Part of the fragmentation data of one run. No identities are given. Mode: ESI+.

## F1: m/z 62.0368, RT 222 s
         M/Z      rel_int
     61.9795         0.05
     62.0321         0.18
     62.0369         0.65
     62.0432         1.00

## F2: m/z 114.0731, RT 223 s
         M/Z      rel_int
     68.0496         0.03
     72.0808         0.04
     72.9371         1.00
     73.0468         0.05
     86.0712         0.06
     90.9476         0.67
     91.0573         0.18
    108.9582         0.16

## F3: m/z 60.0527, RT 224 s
         M/Z      rel_int
     54.0058         0.01
     60.0527         1.00

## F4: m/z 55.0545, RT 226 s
         M/Z      rel_int
     51.0232         0.01
     53.0025         0.17
     53.0389         0.38
     55.0545         1.00

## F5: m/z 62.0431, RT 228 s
         M/Z      rel_int
     54.1933         0.02
     59.5213         0.02
     62.0432         1.00

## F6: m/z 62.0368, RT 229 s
         M/Z      rel_int
     50.9883         0.03
     62.0368         1.00

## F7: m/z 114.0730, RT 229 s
         M/Z      rel_int
     68.0495         0.03
     72.0808         0.04
     72.9371         1.00
     73.0468         0.04
     86.0712         0.05
     90.9476         0.64
     91.0572         0.15
    108.9582         0.16

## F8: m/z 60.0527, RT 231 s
         M/Z      rel_int
     54.0059         0.01
     60.0527         1.00

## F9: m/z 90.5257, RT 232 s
         M/Z      rel_int
     61.0106         0.03
     62.9898         0.03
     65.0387         0.05
     70.0651         0.03
     71.9293         0.09
     72.0807         0.26
     72.9371         1.00
     73.0468         0.27
     79.0209         0.05
     81.0001         0.03

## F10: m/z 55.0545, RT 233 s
         M/Z      rel_int
     51.0231         0.01
     53.0026         0.18
     53.0389         0.38
     55.0545         1.00

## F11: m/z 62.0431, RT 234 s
         M/Z      rel_int
     61.9794         0.04
     62.0321         0.16
     62.0368         0.68
     62.0432         1.00

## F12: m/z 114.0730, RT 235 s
         M/Z      rel_int
     68.0495         0.04
     72.0808         0.05
     72.9371         1.00
     73.0467         0.05
     86.0712         0.06
     90.9476         0.67
     91.0572         0.19
    104.0819         0.02
    108.9582         0.17

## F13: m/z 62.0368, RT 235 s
         M/Z      rel_int
     57.7325         0.04
     59.5214         0.05
     62.0368         1.00

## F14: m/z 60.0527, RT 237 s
         M/Z      rel_int
     51.9852         0.01
     54.0059         0.01
     56.0877         0.01
     57.9314         0.01
     60.0527         1.00

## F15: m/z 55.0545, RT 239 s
         M/Z      rel_int
     53.0025         0.16
     53.0389         0.37
     55.0545         1.00

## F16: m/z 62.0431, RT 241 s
         M/Z      rel_int
     52.6934         0.02
     62.0432         1.00

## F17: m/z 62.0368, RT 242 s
         M/Z      rel_int
     57.7528         0.03
     62.0369         1.00

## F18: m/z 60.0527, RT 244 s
         M/Z      rel_int
     54.0058         0.01
     60.0527         1.00

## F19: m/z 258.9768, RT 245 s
         M/Z      rel_int
    131.0193         0.11
    159.0133         0.20
    170.9763         0.12
    177.0240         1.00
    195.0353         0.27
    213.0232         0.39
    215.0393         0.21
    231.0350         0.45
    233.0506         0.25
    241.0182         0.70

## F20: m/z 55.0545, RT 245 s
         M/Z      rel_int
     51.0232         0.02
     53.0025         0.16
     53.0137         0.03
     53.0389         0.37
     55.0545         1.00

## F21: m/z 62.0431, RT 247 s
         M/Z      rel_int
     56.0768         0.02
     62.0432         1.00

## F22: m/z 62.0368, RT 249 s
         M/Z      rel_int
     56.7792         0.04
     58.8292         0.05
     62.0368         1.00

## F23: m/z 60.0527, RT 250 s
         M/Z      rel_int
     53.9979         0.01
     54.0058         0.02
     60.0527         1.00

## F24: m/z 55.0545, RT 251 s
         M/Z      rel_int
     51.0232         0.02
     53.0025         0.17
     53.0389         0.36
     55.0545         1.00

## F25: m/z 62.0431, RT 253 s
         M/Z      rel_int
     54.0107         0.02
     62.0432         1.00

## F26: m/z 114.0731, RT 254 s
         M/Z      rel_int
     68.0495         0.04
     72.0807         0.04
     72.9371         1.00
     73.0467         0.04
     86.0711         0.07
     90.9476         0.67
     91.0572         0.21
    108.9581         0.18

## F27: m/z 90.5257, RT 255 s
         M/Z      rel_int
     55.9345         0.03
     61.0106         0.03
     62.9898         0.04
     65.0387         0.04
     71.9292         0.06
     72.0807         0.24
     72.9370         1.00
     73.0467         0.32
     79.0210         0.08
     81.0002         0.04

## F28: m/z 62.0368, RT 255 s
         M/Z      rel_int
     62.0322         0.15
     62.0368         0.59
     62.0432         1.00

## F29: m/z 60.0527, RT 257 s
         M/Z      rel_int
     59.9305         0.01
     60.0446         0.62
     60.0527         1.00
     60.0810         0.66

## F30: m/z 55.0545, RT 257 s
         M/Z      rel_int
     51.0232         0.01
     53.0025         0.16
     53.0389         0.36
     55.0545         1.00

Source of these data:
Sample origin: Homo sapiens
Sample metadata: method: LC-MS/MS positive, data-dependent MS2 setting IE2; material: cord serum
Title: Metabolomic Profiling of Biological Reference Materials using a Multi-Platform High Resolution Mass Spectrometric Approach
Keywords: Metabolomics, Biofluid
Accession: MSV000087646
